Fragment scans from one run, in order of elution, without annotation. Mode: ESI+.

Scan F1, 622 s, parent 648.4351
strong (>30%): 648.4335
medium (5-30%): 329.1543 447.2883
weak (<5%): 123.0398 137.0555 181.0816 197.0752 255.1178 389.2441 409.2608 438.2815 505.3265 563.3706 621.4153

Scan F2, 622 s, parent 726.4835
strong (>30%): 726.4819
weak (<5%): 117.0903 123.0401 137.0549 181.0803 193.0826 195.0968 197.0762 209.0758 221.1139 237.1080 255.1181 329.1521 447.2854

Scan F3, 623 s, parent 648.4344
strong (>30%): 648.4326
weak (<5%): 117.0898 123.0404 137.0558 329.1535 380.2404 389.2455 409.2619 438.2808 447.2887 467.3026 505.3295 563.3677 621.4106

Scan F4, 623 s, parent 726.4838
strong (>30%): 726.4809
weak (<5%): 117.0888 123.0404 175.1315 181.0816 195.0966 197.0745 209.0774 237.1077 255.1156 381.2307 410.2491 439.2720 447.2896

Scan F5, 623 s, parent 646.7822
strong (>30%): 117.0898 123.0405 181.0811 255.1197 329.1547 389.2470 409.2614 438.2807 447.2890 467.3016 496.3220 505.3280 563.3688 621.4122

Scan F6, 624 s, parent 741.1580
strong (>30%): 741.1573
weak (<5%): 123.0410 133.0841 137.0549 175.1305 181.0802 197.0754 211.0912 237.1075 255.1177 271.1125 385.1787 737.4958 739.3705

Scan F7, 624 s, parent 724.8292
strong (>30%): 117.0900 123.0399 175.1295 329.1507 389.2450 403.1873 439.2718 447.2861 497.3170 505.3276 526.3361 563.3702 679.4542 685.4282

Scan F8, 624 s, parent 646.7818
strong (>30%): 117.0889 123.0404 175.1304 197.0764 329.1543 380.2429 389.2455 409.2627 438.2801 447.2879 496.3243 505.3284 563.3717 621.4160

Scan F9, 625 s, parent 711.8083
strong (>30%): 711.8068
weak (<5%): 117.0896 123.0404 137.0548 181.0810 197.0749 209.0749 255.1162 329.1512 389.2473 403.1912 505.3275 563.3682 621.4123

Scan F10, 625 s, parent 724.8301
strong (>30%): 123.0404 137.0555 181.0810 195.0979 197.0753 209.0755 237.1085 255.1192 329.1521 389.2455 439.2723 447.2882 526.3360 679.4517

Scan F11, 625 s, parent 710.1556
strong (>30%): 123.0396 181.0823 197.0775 237.1072 255.1168 389.2489 405.2422 446.2795 447.2867 475.3024 505.3300 563.3680 621.4136 679.4519

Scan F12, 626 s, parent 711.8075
strong (>30%): 711.8073
weak (<5%): 123.0406 175.1314 181.0826 197.0757 389.2493 405.2414 409.2605 446.2831 447.2866 475.2981 504.3207 505.3306 563.3698

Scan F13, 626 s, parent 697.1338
strong (>30%): 697.1303
medium (5-30%): 123.0408
weak (<5%): 117.0888 137.0560 175.1300 195.0984 197.0768 209.0765 255.1175 329.1519 424.2688 447.2894 482.3095 505.3289

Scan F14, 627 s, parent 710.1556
strong (>30%): 117.0901 123.0399 137.0544 175.1308 237.1060 255.1180 329.1537 380.2423 409.2615 438.2814 446.2780 447.2899 467.3050 563.3691

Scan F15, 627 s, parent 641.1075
strong (>30%): 123.0401 137.0558 181.0821 197.0768 209.0752 380.2437 389.2469 409.2638 438.2810 447.2894 467.3005 505.3297 563.3773 621.4156

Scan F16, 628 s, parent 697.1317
strong (>30%): 697.1312
weak (<5%): 115.0737 117.0894 123.0401 181.0826 195.0959 197.0760 209.0759 255.1177 389.2481 424.2656 467.3048 511.3293 679.4554

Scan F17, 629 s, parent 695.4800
strong (>30%): 117.0901 123.0401 195.0978 197.0760 251.1229 329.1530 389.2440 419.2582 424.2672 438.2823 447.2852 467.3075 482.3040 679.4584

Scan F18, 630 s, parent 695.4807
strong (>30%): 123.0396 137.0547 181.0810 197.0765 209.0779 251.1236 255.1176 267.1198 329.1529 366.2271 424.2684 453.2891 482.3093 679.4515

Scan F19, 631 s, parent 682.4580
strong (>30%): 682.4564
medium (5-30%): 123.0404
weak (<5%): 117.0907 137.0558 181.0818 193.0816 197.0759 237.1070 329.1578 389.2456 438.2847 447.2882 491.3163 679.4423

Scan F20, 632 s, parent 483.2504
strong (>30%): 123.0404 179.0654 181.0808 195.0975 235.1286 237.1086 255.1165
medium (5-30%): 121.0615 137.0545 177.0863 209.0761 293.1324 481.2340 483.2500

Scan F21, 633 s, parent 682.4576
strong (>30%): 682.4564
medium (5-30%): 123.0401
weak (<5%): 117.0887 137.0549 181.0798 197.0767 211.0914 311.1442 329.1538 375.2310 433.2733 447.2884 460.2961 679.4568

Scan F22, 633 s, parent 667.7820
strong (>30%): 667.7815
medium (5-30%): 123.0402
weak (<5%): 117.0886 197.0765 237.1071 380.2409 389.2459 409.2655 438.2820 447.2896 496.3284 505.3320 563.3698 621.4150

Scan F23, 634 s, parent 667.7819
strong (>30%): 667.7812
weak (<5%): 117.0895 123.0403 380.2424 389.2487 409.2610 438.2849 447.2874 467.3047 467.8068 496.3254 505.3279 563.3737 621.4112

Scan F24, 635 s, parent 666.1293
strong (>30%): 117.0897 123.0403 197.0755 329.1530 380.2413 389.2489 409.2629 438.2882 447.2899 467.3046 496.3234 505.3290 563.3734 621.4150

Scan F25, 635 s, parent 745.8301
strong (>30%): 745.8302
weak (<5%): 117.0884 123.0405 137.0565 181.0815 197.0756 253.1023 255.1183 329.1536 447.2886 468.2924 505.3287 679.4553 743.6116

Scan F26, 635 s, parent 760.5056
strong (>30%): 760.5051
weak (<5%): 123.0410 133.0855 137.0547 181.0821 197.0776 209.0762 211.0913 255.1195 329.1557 385.1790 409.2614 737.4978 757.6107

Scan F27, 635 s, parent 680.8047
strong (>30%): 123.0400 137.0552 181.0816 197.0760 209.0746 223.0940 255.1192 295.1479 375.2368 433.2746 489.3087 563.3768 665.4439 678.4336

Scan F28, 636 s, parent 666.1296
strong (>30%): 117.0897 123.0402 175.1310 380.2385 389.2486 409.2647 438.2840 447.2889 467.3046 496.3271 505.3272 525.3483 563.3738 621.4109

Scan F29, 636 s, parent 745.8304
strong (>30%): 745.8296
weak (<5%): 123.0400 137.0556 181.0813 255.1178 329.1543 385.1801 389.2465 439.2758 447.2885 526.3368 621.4109 737.4928 743.6092

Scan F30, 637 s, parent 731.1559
strong (>30%): 731.1547
weak (<5%): 117.0894 123.0402 137.0556 197.0761 329.1538 405.2407 438.2808 447.2896 467.3046 475.3016 504.3196 621.4124 729.5983

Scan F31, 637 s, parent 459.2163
strong (>30%): 123.0406 137.0553 181.0817 183.0614 197.0767 255.1177 269.1343
medium (5-30%): 165.0506 193.0815 195.0977 209.0741 237.1075 251.1252 457.2305

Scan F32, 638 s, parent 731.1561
strong (>30%): 731.1553
weak (<5%): 117.0902 123.0405 175.1304 197.0762 255.1189 329.1548 405.2393 409.2634 438.2814 447.2883 475.3010 563.3709 679.4513

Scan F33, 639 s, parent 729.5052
strong (>30%): 117.0898 123.0407 137.0558 195.0973 197.0765 209.0777 255.1194 417.2587 475.3019 504.3232 505.3292 563.3722 679.4543 727.6167

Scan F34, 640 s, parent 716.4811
strong (>30%): 716.4800
weak (<5%): 117.0905 123.0400 137.0569 181.0828 195.0966 209.0752 237.1078 255.1184 329.1544 424.2646 467.3071 482.3127 713.5977

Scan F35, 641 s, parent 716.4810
strong (>30%): 716.4803
weak (<5%): 117.0899 123.0403 137.0558 181.0824 193.0823 197.0767 255.1179 329.1549 395.2477 453.2903 467.3036 482.3130 713.5972

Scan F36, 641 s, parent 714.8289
strong (>30%): 123.0406 137.0564 175.1318 181.0818 197.0772 209.0770 237.1085 255.1194 329.1534 424.2702 447.2840 482.3115 563.3680 679.4566

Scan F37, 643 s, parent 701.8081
strong (>30%): 701.8071
medium (5-30%): 123.0411 197.0779 699.5919
weak (<5%): 137.0561 181.0822 195.0991 209.0755 255.1179 267.1199 329.1572 341.1546 399.1974 403.1920

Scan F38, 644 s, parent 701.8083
strong (>30%): 701.8070
weak (<5%): 123.0409 137.0559 181.0821 195.0977 197.0778 209.0791 237.1076 255.1216 329.1579 431.2767 699.3379 699.5812 699.6191

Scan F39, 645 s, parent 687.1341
strong (>30%): 687.1320
medium (5-30%): 329.1556 685.4332
weak (<5%): 123.0406 137.0572 181.0820 255.1194 409.2643 438.2834 447.2929 467.3071 563.3710 679.4560 685.5712

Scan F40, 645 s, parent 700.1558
strong (>30%): 117.0899 123.0408 137.0562 197.0792 209.0758 255.1189 329.1546 409.2653 431.2813 433.2740 467.3078 489.3152 697.6364 698.6461

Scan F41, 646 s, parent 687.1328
strong (>30%): 687.1320
weak (<5%): 117.0899 123.0405 380.2432 389.2491 409.2641 438.2859 447.2917 467.3058 496.3242 563.3749 621.4182 679.4576 685.4319

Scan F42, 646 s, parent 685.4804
strong (>30%): 175.1322 329.1547 380.2441 389.2499 409.2635 438.2858 447.2919 467.3074 496.3271 505.3306 525.3461 563.3764 621.4164 679.4572

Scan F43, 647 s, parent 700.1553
strong (>30%): 123.0407 137.0574 181.0815 193.0818 195.0982 197.0760 209.0766 237.1101 255.1208 329.1558 409.2654 489.3180 697.6422 698.6456

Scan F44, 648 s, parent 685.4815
strong (>30%): 117.0902 123.0408 380.2450 389.2493 409.2645 438.2852 447.2925 467.3070 496.3257 505.3321 554.3679 563.3733 621.4166 679.4601

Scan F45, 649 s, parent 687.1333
strong (>30%): 687.1321
weak (<5%): 380.2448 389.2506 409.2647 438.2860 447.2915 467.3068 467.8075 496.3282 505.3311 525.3499 563.3741 621.4177 679.4581

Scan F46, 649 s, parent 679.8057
strong (>30%): 117.0905 123.0408 175.1323 351.2236 380.2450 389.2489 409.2638 438.2860 447.2924 467.3078 496.3290 505.3302 525.3465 563.3744

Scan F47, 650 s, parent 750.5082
strong (>30%): 750.5059
weak (<5%): 117.0915 123.0402 137.0573 197.0794 209.0770 211.0940 255.1202 329.1556 385.1828 446.2832 475.3026 496.3242 533.3511

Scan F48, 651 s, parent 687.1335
strong (>30%): 687.1326
weak (<5%): 117.0902 380.2448 389.2528 409.2638 438.2847 447.2923 467.3076 496.3258 505.3316 563.3756 621.4189 679.4594 685.4324

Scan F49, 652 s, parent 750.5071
strong (>30%): 750.5066
weak (<5%): 117.0908 123.0408 197.0762 211.0948 255.1206 329.1583 409.2676 438.2844 443.2202 447.2917 475.3090 563.3737 737.4940

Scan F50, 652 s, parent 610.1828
strong (>30%): 285.0092 355.0689 356.0691
medium (5-30%): 73.0468 147.0648 149.0436 221.0833 239.0940 266.9984 281.0502 299.0610 357.0666 400.9839 418.9959

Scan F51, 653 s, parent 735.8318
strong (>30%): 735.8306
weak (<5%): 123.0409 137.0567 175.1309 181.0840 197.0772 211.0935 255.1197 403.1928 438.2852 453.2925 482.3097 511.3380 687.1311

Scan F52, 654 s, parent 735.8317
strong (>30%): 735.8315
weak (<5%): 117.0901 123.0408 137.0567 197.0766 255.1185 395.2492 409.2659 424.2690 438.2840 453.2904 467.3044 482.3119 525.3484

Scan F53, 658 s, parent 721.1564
strong (>30%): 721.1566
weak (<5%): 117.0910 123.0407 137.0577 197.0780 209.0756 237.1099 255.1193 329.1568 389.2512 403.1922 431.2800 438.2867 447.2910

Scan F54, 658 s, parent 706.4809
strong (>30%): 706.4807
weak (<5%): 123.0401 137.0561 255.1206 329.1578 389.2496 403.1930 409.2638 438.2879 447.2911 467.3063 496.3266 505.3340 679.4552

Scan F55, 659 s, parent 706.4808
strong (>30%): 706.4803
weak (<5%): 197.0786 255.1203 329.1566 389.2506 409.2645 438.2861 447.2915 467.3071 496.3271 505.3342 563.3778 621.4136 679.4570

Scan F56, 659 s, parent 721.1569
strong (>30%): 721.1550
medium (5-30%): 685.4331
weak (<5%): 117.0897 123.0406 329.1563 375.2324 402.2586 403.1910 409.2657 431.2789 433.2754 438.2825 551.3290 607.3911

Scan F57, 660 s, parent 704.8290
strong (>30%): 117.0903 175.1327 380.2467 389.2502 409.2667 438.2853 438.7876 447.2921 467.3079 467.8085 496.3277 505.3340 621.4156 679.4574

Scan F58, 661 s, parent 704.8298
strong (>30%): 380.2465 389.2520 409.2658 438.2857 438.7864 447.2906 467.3078 496.3268 505.3333 525.3491 554.3709 563.3752 621.4159 679.4575

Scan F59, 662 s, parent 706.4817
strong (>30%): 706.4813
weak (<5%): 117.0901 380.2458 389.2483 409.2651 438.2865 438.7893 447.2911 467.3086 496.3293 505.3323 525.3497 621.4174 679.4605

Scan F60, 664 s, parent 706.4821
strong (>30%): 706.4811
weak (<5%): 117.0909 175.1323 380.2471 389.2517 409.2656 438.2870 447.2922 467.3065 496.3273 505.3351 525.3497 621.4196 679.4614

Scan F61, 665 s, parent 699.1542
strong (>30%): 123.0406 181.0815 380.2445 389.2517 409.2639 409.7683 438.2871 447.2889 467.3079 467.8069 496.3277 505.3341 525.3494 697.6390

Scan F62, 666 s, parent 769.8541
strong (>30%): 769.8541
weak (<5%): 117.0901 123.0409 137.0558 181.0811 197.0775 211.0940 255.1202 329.1590 388.2426 403.1899 438.2839 475.3087 533.3496

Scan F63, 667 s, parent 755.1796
strong (>30%): 755.1794
weak (<5%): 123.0415 137.0576 181.0825 193.0834 197.0784 211.0930 255.1194 329.1559 409.2630 482.3138 511.3334 706.1464 706.8093

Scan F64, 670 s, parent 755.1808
strong (>30%): 755.1796
weak (<5%): 123.0397 137.0567 193.0827 195.0993 197.0784 211.0926 221.1134 251.1223 255.1163 329.1595 369.1868 453.2910 540.3555

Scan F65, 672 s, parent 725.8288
strong (>30%): 725.8293
medium (5-30%): 685.4338
weak (<5%): 123.0416 209.0784 237.1090 380.2442 389.2532 409.2640 447.2927 467.3069 496.3267 525.3513 679.4593 686.4354

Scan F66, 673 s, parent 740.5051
strong (>30%): 740.5039
medium (5-30%): 123.0409
weak (<5%): 181.0835 193.0821 197.0768 209.0784 235.1298 237.1111 251.1236 255.1210 329.1533 381.1896 431.2739 723.4875

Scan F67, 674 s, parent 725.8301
strong (>30%): 725.8293
medium (5-30%): 685.4340
weak (<5%): 123.0410 380.2431 389.2524 409.2664 438.2877 447.2914 467.3106 496.3322 505.3332 525.3522 679.4627 686.4370

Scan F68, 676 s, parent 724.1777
strong (>30%): 380.2451 389.2509 409.2670 438.2879 447.2925 467.3076 467.8095 496.3309 505.3329 525.3517 554.3710 621.4197 679.4631 685.4365

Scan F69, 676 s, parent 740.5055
strong (>30%): 740.5057
weak (<5%): 123.0420 137.0571 181.0844 195.0983 197.0787 237.1127 255.1212 329.1579 369.1880 381.1893 403.1898 447.2894 467.3106

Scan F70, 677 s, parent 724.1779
strong (>30%): 117.0905 380.2458 389.2511 409.2648 438.2869 447.2941 467.3101 467.8093 496.3293 496.8324 505.3354 525.3529 679.4589 685.4379

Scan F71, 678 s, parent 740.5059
strong (>30%): 740.5050
medium (5-30%): 197.0782
weak (<5%): 123.0412 137.0565 181.0831 193.0852 195.0986 209.0776 211.0944 223.0923 237.1078 255.1199 385.1839 403.1918

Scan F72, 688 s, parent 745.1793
strong (>30%): 745.1803
medium (5-30%): 123.0425
weak (<5%): 137.0580 175.1344 197.0801 209.0805 255.1183 329.1607 380.2475 409.2652 438.2892 467.3111 496.3298 525.3501

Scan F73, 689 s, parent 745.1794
strong (>30%): 745.1796
weak (<5%): 123.0422 255.1203 329.1573 380.2465 389.2511 409.2680 438.2899 447.2982 467.3112 496.3320 505.3395 525.3514 737.5164

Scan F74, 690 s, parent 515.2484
strong (>30%): 123.0421 137.0572 181.0826 195.1007 197.0788 211.0943 237.1123 255.1208
medium (5-30%): 165.0536 183.0650 209.0784 223.0954 311.1458 513.2682

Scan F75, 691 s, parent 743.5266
strong (>30%): 117.0906 123.0411 137.0575 380.2464 389.2503 409.2643 438.2868 447.2935 467.3109 496.3294 525.3543 525.8538 679.4608 737.5019

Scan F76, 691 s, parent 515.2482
strong (>30%): 123.0412 137.0573 181.0837 183.0645 193.0845 195.1008 197.0791 209.0807 237.1105 255.1212 267.1189 513.2684
medium (5-30%): 121.0617 283.2636

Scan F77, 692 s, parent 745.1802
strong (>30%): 745.1799
weak (<5%): 380.2471 389.2516 409.2696 438.2890 447.2960 467.3102 467.8113 496.3286 496.8352 525.3525 525.8518 554.3719 737.5048

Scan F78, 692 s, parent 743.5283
strong (>30%): 123.0415 175.1328 380.2470 389.2532 409.2685 438.2913 447.2943 467.3102 496.3293 505.3365 525.3499 563.3761 679.4622 737.5070

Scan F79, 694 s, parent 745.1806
strong (>30%): 745.1805
weak (<5%): 123.0424 380.2468 389.2540 409.2672 438.2877 447.2962 467.3110 496.3314 525.3509 525.8548 554.3744 679.4622 737.5059

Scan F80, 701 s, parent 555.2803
strong (>30%): 123.0420 137.0576 181.0842 193.0836 195.0982 209.0799 251.1248 267.1197 295.1507 311.1486 552.6387
medium (5-30%): 197.0788 211.0963 255.1212

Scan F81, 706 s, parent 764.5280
strong (>30%): 764.5281
weak (<5%): 123.0419 137.0564 175.1343 209.0810 255.1229 329.1621 380.2489 409.2700 438.2885 467.3098 496.3309 525.3524 737.5021

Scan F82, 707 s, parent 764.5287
strong (>30%): 764.5286
weak (<5%): 123.0419 197.0795 255.1220 380.2495 409.2684 438.2888 438.7924 447.2966 467.3101 496.3314 505.3369 525.3545 679.4699

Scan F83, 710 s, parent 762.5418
strong (>30%): 123.0417 197.0783 380.2483 409.2672 438.2898 438.7909 447.2982 467.3103 467.8154 496.3316 525.3532 554.3754 679.4660 737.5112

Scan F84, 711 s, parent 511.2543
strong (>30%): 123.0415 137.0574 181.0851 193.0836 195.0995 197.0791 209.0791 223.0942 237.1131 267.1221
medium (5-30%): 165.0536 221.1176 251.1281 511.2549

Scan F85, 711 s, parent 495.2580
strong (>30%): 123.0419 137.0577 179.0681 181.0849 193.0840 197.0804 209.0793 223.0956 237.1101 251.1260 493.2342 495.2568
medium (5-30%): 179.1056 267.1224

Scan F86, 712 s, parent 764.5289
strong (>30%): 764.5284
weak (<5%): 117.0912 380.2459 389.2556 409.2703 438.2895 447.2958 467.3112 496.3311 496.8348 505.3380 525.3524 525.8542 554.3719

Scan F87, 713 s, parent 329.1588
strong (>30%): 123.0412 183.0634 255.1213 329.1579
medium (5-30%): 95.0484 121.0636 125.0212 137.0582 138.0659 165.0528 179.0678 181.0838 197.0799 239.0912

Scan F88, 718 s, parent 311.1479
strong (>30%): 181.0845 183.0634
medium (5-30%): 121.0641 123.0409 138.0668 163.0750 179.0677 193.0849 197.0778 237.1105 251.1234 309.1295 309.1687 311.1520

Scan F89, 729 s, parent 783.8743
strong (>30%): 783.8730
weak (<5%): 123.0416 137.0572 181.0846 193.0826 195.1016 197.0783 209.0795 237.1075 251.1246 267.1198 409.2647 438.2858 496.3250

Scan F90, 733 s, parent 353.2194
strong (>30%): 148.0862 230.1401
medium (5-30%): 124.0869 149.0908 231.1423 254.1399
weak (<5%): 97.0635 123.0790 172.0916 209.0930 218.8719 351.1390 351.1751 351.2125

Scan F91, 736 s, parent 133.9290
strong (>30%): 90.9034 92.9006
medium (5-30%): 108.9107 110.9118 120.9071

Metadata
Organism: Mus musculus
Mass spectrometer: maXis
Study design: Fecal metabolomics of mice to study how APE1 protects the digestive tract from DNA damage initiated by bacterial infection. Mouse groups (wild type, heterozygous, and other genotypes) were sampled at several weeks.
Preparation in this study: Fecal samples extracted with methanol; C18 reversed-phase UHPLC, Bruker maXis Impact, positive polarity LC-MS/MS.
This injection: material: feces; extract: methanol; method: C18 RP-UHPLC, positive mode, maXis Impact
Study: SEED Mouse Fecal
Tags: mouse, fecal, SEED
